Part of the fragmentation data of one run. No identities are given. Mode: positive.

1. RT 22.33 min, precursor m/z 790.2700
237.0135[100]; 239.0695[36]; 184.0056[33]; 238.0408[32]; 207.0318[10]; 311.0907[10]; 371.1646[7]; 609.0874[6]; 313.0807[6]; 447.1536[6]; 373.0893[6]; 535.2169[6]; 461.1649[5]; 357.0331[5]; 431.0040[5]; 429.1974[5]; 372.0840[5]; 185.0873[4]; 385.1871[4]; 355.0293[4]; 445.1415[3]; 747.5233[3]; 683.0734[3]; 446.2634[3]; 506.2894[3]; 534.2797[3]; 312.2159[3]; 773.7186[3]

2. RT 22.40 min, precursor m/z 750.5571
750.5525[100]; 626.5615[68]; 732.5943[50]; 625.5551[44]; 609.6285[30]; 663.5025[28]; 707.3824[27]; 733.6015[25]; 690.5962[23]; 687.5186[23]; 731.5914[19]; 714.6205[18]; 715.5240[17]; 665.3422[14]; 723.5632[14]; 692.6059[14]; 691.7674[9]; 624.6010[8]; 689.6669[8]; 617.7317[8]; 607.6000[7]; 604.4750[7]; 494.3701[6]; 578.5634[6]; 185.0347[6]; 606.9580[5]; 608.6636[5]; 697.2999[5]

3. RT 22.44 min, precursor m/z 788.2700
183.9639[100]; 236.9828[95]; 311.0790[14]; 371.0554[10]; 769.6461[9]; 647.5275[8]; 459.0818[8]; 354.9926[7]; 770.6339[7]; 206.9320[7]; 445.0240[6]; 429.0026[5]; 184.9293[5]; 606.9841[5]; 385.0941[4]; 727.5923[4]; 533.1946[3]; 745.4637[3]; 663.4096[3]; 222.9966[2]; 519.0715[2]; 681.1301[2]; 295.0296[2]

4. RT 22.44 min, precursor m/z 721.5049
184.0735[100]; 549.3029[46]; 581.5230[37]; 334.6827[36]; 688.8264[36]; 469.3112[35]; 627.2289[35]; 526.6683[34]; 578.3486[33]; 165.8971[32]; 694.8491[32]; 98.0636[28]; 99.0827[27]; 183.8063[26]

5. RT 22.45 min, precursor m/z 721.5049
703.7119[100]; 661.4736[83]; 704.6837[49]; 702.5986[34]; 658.5344[33]; 636.4684[28]; 694.5903[23]; 675.4811[21]; 663.3254[20]; 685.4299[19]; 647.3586[19]; 184.2250[18]; 591.3802[17]; 657.4843[14]; 633.5991[13]; 643.6071[13]; 563.4804[12]; 527.7333[12]; 253.1778[11]; 343.3254[11]; 531.3311[11]; 665.5495[11]; 443.2444[10]; 687.2897[10]; 442.2076[10]; 417.2810[10]; 585.4845[9]; 503.4667[9]

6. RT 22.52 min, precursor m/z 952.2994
903.2240[100]; 237.0481[17]; 902.3503[13]; 681.1449[8]; 607.1383[4]; 311.1042[2]

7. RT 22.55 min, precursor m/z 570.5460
272.2319[100]; 225.1135[53]; 299.1917[32]; 254.2072[30]; 328.2564[19]; 135.0008[12]; 496.4494[9]; 149.0555[7]; 271.2747[7]; 123.0973[6]; 137.0202[6]; 207.1139[6]; 273.2059[5]; 151.0631[5]; 121.0177[4]; 172.1246[4]; 158.0972[4]; 163.0334[4]; 124.9932[3]; 514.4688[3]; 283.1846[3]; 253.2247[3]; 226.1545[2]; 153.0336[2]; 136.0488[2]; 144.0586[2]; 165.1381[2]

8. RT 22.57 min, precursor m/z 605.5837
299.2120[100]; 346.2817[95]; 588.5137[93]; 570.5093[90]; 571.4250[61]; 589.4237[46]; 300.1826[30]; 347.2310[30]; 569.7297[8]; 587.6921[5]; 345.3605[5]

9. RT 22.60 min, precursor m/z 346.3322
272.3099[100]; 254.3095[55]; 346.3338[44]; 135.0555[23]; 121.0504[20]; 271.3106[15]; 149.0803[10]; 97.0663[10]; 95.0412[10]; 81.0901[8]; 172.1667[8]; 96.0633[7]; 111.0747[6]; 290.3014[6]; 98.0874[6]; 163.1330[5]; 136.0451[5]; 123.1349[5]; 107.0234[5]; 157.1414[5]; 109.1039[5]; 99.0546[4]; 122.0473[4]; 100.0919[4]; 139.0303[4]; 198.2211[4]; 113.1030[4]; 164.1575[4]

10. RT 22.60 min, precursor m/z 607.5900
495.2653[100]; 551.3282[45]; 572.5543[15]; 439.2039[9]; 347.3385[8]; 299.2578[7]; 300.2636[6]; 346.3310[5]; 444.8712[4]; 167.8273[4]; 275.8882[3]; 535.3693[3]; 248.2053[3]; 155.0882[3]; 364.7244[3]; 288.1777[3]; 207.0347[3]

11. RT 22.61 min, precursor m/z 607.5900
590.4953[100]; 572.4984[82]; 300.2080[40]; 347.2731[33]; 551.2234[31]; 301.2113[27]; 348.2779[26]; 299.2019[20]; 346.2912[15]; 571.5905[10]; 589.5923[8]; 495.1740[4]

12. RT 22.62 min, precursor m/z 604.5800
345.3268[100]; 299.2577[68]; 569.5413[59]; 420.1240[7]; 146.8138[6]; 562.6396[6]; 408.3746[6]; 312.3149[5]; 164.1858[5]; 559.2136[5]; 435.0877[5]; 535.5374[5]; 289.0200[5]

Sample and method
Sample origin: Homo sapiens
Mass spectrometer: LTQ Velos ETD
Clinical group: undiagnosed disease patient or relative
Method: LC-MS/MS lipidomics, positive mode
Material: cerebrospinal fluid
Project: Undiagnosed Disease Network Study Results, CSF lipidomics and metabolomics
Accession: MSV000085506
